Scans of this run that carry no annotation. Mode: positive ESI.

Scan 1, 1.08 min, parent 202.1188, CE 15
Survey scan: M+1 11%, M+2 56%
strong (>30%): 113.963 114.039 114.055 130.067 132.045 134.083 158.127 158.131 186.027 186.121

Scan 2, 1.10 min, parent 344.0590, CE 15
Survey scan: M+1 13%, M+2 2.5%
strong (>30%): 118.923 152.031 168.073 170.044 170.916 171.074 215.016 240.007 271.995 344.062

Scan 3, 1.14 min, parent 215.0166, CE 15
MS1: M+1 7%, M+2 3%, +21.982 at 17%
strong (>30%): 110.976 136.078 139.006 161.071
medium (5-30%): 106.874 130.047 130.087 137.073 152.866 175.026

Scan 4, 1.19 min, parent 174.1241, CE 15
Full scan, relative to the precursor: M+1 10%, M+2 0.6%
strong (>30%): 111.042 116.082 118.920 124.015 174.125
medium (5-30%): 101.940 114.997 116.047 116.920 146.063

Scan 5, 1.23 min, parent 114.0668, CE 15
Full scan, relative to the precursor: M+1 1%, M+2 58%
strong (>30%): 114.068

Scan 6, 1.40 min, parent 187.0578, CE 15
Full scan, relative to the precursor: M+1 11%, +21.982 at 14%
strong (>30%): 131.022 132.030 145.079 148.093 169.018

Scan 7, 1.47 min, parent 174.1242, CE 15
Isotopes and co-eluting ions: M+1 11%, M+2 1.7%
strong (>30%): 132.044 136.931 174.124
medium (5-30%): 133.067 141.075 145.869 154.979 156.069 156.105 158.954

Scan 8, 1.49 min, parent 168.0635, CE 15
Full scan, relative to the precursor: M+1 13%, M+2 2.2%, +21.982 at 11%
strong (>30%): 100.074 106.098 108.047 123.011 126.031 136.051 141.041 143.028 152.009
medium (5-30%): 109.077

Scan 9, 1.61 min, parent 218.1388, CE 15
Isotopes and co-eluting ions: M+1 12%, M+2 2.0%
strong (>30%): 130.066 132.045 158.061
medium (5-30%): 104.051 118.922 128.060 130.049 157.074 158.055 175.089

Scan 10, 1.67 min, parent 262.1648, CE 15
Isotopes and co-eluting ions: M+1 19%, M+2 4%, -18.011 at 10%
strong (>30%): 144.103 145.051 262.166
medium (5-30%): 117.060 129.082 139.070 187.076 202.025 218.952 247.107

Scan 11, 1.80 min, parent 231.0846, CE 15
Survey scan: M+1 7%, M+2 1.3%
strong (>30%): 231.085
medium (5-30%): 126.092
weak (<5%): 101.109 129.097 140.003 158.060 171.058 173.078 190.001 211.134

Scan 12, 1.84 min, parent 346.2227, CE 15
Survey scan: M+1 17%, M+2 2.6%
strong (>30%): 346.223
medium (5-30%): 109.078 121.098 139.110 165.072 241.062 251.134 269.136 281.143 327.119

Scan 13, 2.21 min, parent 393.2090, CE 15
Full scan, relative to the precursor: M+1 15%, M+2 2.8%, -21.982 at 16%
strong (>30%): 393.209

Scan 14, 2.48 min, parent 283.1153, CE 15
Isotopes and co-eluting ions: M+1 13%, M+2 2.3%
strong (>30%): 283.115
medium (5-30%): 116.841 117.865 123.044 124.007 131.050 142.902 165.025 180.100 201.944

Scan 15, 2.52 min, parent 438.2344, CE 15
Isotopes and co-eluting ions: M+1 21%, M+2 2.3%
strong (>30%): 110.071 135.046 136.089 174.979 189.060 207.142 245.115 263.123 265.135 320.119

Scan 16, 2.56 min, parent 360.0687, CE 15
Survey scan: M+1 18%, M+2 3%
strong (>30%): 199.085 200.095 212.095 213.102 214.109 241.098 255.111 273.125 301.118
medium (5-30%): 263.140

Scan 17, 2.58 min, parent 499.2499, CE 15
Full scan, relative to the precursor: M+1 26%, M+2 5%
strong (>30%): 323.220 499.248
medium (5-30%): 130.067 133.086 225.114 239.038 271.129 323.141 324.222 324.229

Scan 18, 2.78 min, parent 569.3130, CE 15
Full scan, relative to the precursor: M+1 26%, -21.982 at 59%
strong (>30%): 569.313
weak (<5%): 163.008

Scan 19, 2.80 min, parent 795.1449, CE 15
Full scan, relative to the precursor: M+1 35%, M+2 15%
strong (>30%): 163.007 226.968 232.984 232.990 277.037 322.992 402.996 511.057 590.193 701.911

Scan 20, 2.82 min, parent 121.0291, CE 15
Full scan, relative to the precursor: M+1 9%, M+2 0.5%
strong (>30%): 102.931 104.936 106.870 106.956 107.909 107.958 112.041 119.087 119.149 121.030

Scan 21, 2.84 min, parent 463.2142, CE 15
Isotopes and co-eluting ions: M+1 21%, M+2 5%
strong (>30%): 157.992 234.008 287.126 446.326 463.217
medium (5-30%): 163.009 172.005 172.011 190.019 215.995

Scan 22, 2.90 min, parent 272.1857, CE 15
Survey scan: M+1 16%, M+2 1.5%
strong (>30%): 144.104 272.185
medium (5-30%): 111.082 142.002 143.975 161.997 205.059 213.111 235.779 251.844

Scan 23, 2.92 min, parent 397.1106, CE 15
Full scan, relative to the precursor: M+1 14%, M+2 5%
strong (>30%): 221.080
medium (5-30%): 159.043 180.102 181.012 181.921 188.084 206.051 223.064 223.095 263.128

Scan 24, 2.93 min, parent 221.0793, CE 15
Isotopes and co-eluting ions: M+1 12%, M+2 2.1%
strong (>30%): 104.058 122.915 122.952 128.062 150.915 164.107 174.093 174.858 185.025 209.008

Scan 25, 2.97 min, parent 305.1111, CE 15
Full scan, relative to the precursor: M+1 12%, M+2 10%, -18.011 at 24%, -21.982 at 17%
strong (>30%): 119.087 147.983 180.100 180.104 219.031 221.052
medium (5-30%): 110.975 121.089 180.072 198.078

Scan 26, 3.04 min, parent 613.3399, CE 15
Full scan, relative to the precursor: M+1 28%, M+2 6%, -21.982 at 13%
strong (>30%): 613.341
medium (5-30%): 139.042 157.104 169.097 214.956 244.166 273.058 346.031 552.639 564.329

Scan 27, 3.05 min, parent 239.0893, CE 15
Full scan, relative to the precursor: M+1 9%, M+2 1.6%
strong (>30%): 115.055 129.065 132.903 134.939 139.010 143.089 161.092 167.087 182.976 183.067

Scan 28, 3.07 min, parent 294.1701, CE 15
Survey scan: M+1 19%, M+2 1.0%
strong (>30%): 121.985 131.051 132.905 147.912 154.966 157.991 181.089 210.052 212.033 240.944

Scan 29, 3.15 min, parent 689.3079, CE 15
strong (>30%): 235.109 541.605 613.805 620.899 657.047 669.302 683.307 683.424 683.907 689.311

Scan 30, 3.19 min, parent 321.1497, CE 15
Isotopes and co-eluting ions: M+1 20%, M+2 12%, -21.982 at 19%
strong (>30%): 116.035 143.083 155.086 177.031 185.013 204.010 233.027 233.080 256.054 321.148

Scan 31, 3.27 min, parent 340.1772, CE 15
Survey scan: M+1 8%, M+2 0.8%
strong (>30%): 120.080 149.910 249.067 298.921 340.177
medium (5-30%): 144.999 196.016 196.050 219.973 268.200

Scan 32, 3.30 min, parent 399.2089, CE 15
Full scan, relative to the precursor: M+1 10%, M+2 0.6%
strong (>30%): 137.092 183.097 195.080 207.067 214.988 226.143 240.083 295.275 300.983 399.208

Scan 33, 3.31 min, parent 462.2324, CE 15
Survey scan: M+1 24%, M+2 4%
strong (>30%): 140.068 144.103 209.086 246.050 265.092 287.124 383.143 462.234
medium (5-30%): 213.073 411.769

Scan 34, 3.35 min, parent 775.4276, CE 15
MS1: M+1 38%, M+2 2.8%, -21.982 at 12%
strong (>30%): 775.423
medium (5-30%): 166.051 274.989 278.951 296.087 369.141 443.032 517.022 584.124 632.323

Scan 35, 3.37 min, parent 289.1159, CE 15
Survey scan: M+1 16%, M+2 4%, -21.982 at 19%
strong (>30%): 119.086 126.161 133.032 140.060 171.001 179.050 201.098 209.014 209.257 289.116

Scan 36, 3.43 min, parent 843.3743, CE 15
strong (>30%): 815.106 843.363 843.379
medium (5-30%): 289.681 526.295 596.296 654.279 737.475 773.075 839.123

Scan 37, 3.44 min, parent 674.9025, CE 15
strong (>30%): 119.052 198.013 353.946 361.962 466.980 491.030 635.912 644.320 669.695 674.892

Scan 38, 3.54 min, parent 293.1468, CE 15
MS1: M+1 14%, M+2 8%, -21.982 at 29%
strong (>30%): 145.032 146.063 148.078 155.108 163.063 168.073 192.912 200.107 261.114 277.128

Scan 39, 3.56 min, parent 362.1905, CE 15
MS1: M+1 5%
strong (>30%): 293.284 362.192
medium (5-30%): 188.040 202.942 210.023 214.229 259.151 278.836 279.008 346.202

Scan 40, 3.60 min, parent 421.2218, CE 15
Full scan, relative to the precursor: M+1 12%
strong (>30%): 165.056 421.221
medium (5-30%): 120.093 131.048 132.859 193.122 197.109 203.108 247.130 407.138

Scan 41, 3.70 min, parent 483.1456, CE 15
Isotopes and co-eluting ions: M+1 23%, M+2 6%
strong (>30%): 307.115
medium (5-30%): 308.120
weak (<5%): 115.023 247.143 289.108 290.102 291.124 308.111 349.045 373.934

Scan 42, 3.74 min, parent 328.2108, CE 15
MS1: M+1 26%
strong (>30%): 118.083 132.906 157.064 160.035 173.026 189.123 209.873 209.878 229.890 232.827

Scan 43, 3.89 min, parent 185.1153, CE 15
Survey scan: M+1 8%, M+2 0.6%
strong (>30%): 100.856 119.080 119.086 131.822 138.892 159.005 162.925 168.874 174.953 177.122

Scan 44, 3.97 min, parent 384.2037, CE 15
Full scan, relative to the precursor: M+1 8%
strong (>30%): 384.203
weak (<5%): 163.011 174.060 174.874 193.049 194.072 257.860 271.161 299.169 323.089

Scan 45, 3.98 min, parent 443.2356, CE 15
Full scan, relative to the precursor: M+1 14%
strong (>30%): 443.236
medium (5-30%): 130.051 135.080 163.115 190.097 197.098 239.095 243.139 244.126 329.173

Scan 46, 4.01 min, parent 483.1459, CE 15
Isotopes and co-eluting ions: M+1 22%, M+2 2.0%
strong (>30%): 212.071 220.055 228.112 254.223 293.744 302.695 391.850 483.142
medium (5-30%): 291.128 296.066

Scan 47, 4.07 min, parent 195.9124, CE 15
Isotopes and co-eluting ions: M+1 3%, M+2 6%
strong (>30%): 109.056 111.972 113.965 123.081 129.071 133.911 140.952 141.071 145.101 164.065

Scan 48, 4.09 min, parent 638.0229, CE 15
strong (>30%): 145.060 183.150 214.084 285.151 486.300 543.324 613.871 618.160 632.357 638.024

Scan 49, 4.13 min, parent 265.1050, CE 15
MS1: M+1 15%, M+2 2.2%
strong (>30%): 153.022 209.050
medium (5-30%): 119.016 119.020 132.997 135.012 163.046 165.023 189.020 208.940

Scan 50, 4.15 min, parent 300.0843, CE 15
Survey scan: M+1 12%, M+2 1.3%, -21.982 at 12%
strong (>30%): 106.075 109.980 116.976 127.993 128.983 142.082 142.982 162.013 197.846 258.047

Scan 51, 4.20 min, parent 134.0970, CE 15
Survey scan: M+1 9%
strong (>30%): 109.539

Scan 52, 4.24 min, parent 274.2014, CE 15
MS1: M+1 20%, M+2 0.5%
strong (>30%): 109.079 132.903 144.101 149.908 173.025 189.150 192.953 198.901 237.082 274.204

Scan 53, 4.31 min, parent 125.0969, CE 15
strong (>30%): 100.470

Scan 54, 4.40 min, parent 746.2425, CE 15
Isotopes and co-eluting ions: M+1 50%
strong (>30%): 107.086 135.117 278.059 284.074 292.078 293.079 297.078 310.088 400.079 403.090

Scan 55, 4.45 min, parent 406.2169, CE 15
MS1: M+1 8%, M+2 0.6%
strong (>30%): 406.215
medium (5-30%): 172.070 233.114 233.151 245.107 289.146 314.181
weak (<5%): 170.907 187.058 194.023

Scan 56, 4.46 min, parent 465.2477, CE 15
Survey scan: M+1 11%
strong (>30%): 293.172 465.249
medium (5-30%): 177.057 190.880 194.029 268.960 289.072 292.165 309.101 332.805

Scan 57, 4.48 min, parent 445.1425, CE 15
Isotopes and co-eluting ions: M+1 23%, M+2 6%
strong (>30%): 126.975 158.899 215.880 243.881 273.106 273.118 284.070 287.117 289.220 344.164

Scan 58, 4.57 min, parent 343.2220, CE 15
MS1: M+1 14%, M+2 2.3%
strong (>30%): 115.087 135.987 168.947 194.929 201.820 251.124 267.089 298.802 341.250 343.224

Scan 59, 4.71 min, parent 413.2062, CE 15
strong (>30%): 141.007 152.051 164.001 173.912 205.966 232.105 237.146 254.025 331.193 339.832

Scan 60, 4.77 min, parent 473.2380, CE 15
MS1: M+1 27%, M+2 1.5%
strong (>30%): 123.056 169.060 180.103
medium (5-30%): 106.067 120.082 124.060 124.078 168.103 245.165 305.184

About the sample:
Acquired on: Waters SYNAPT G2-S
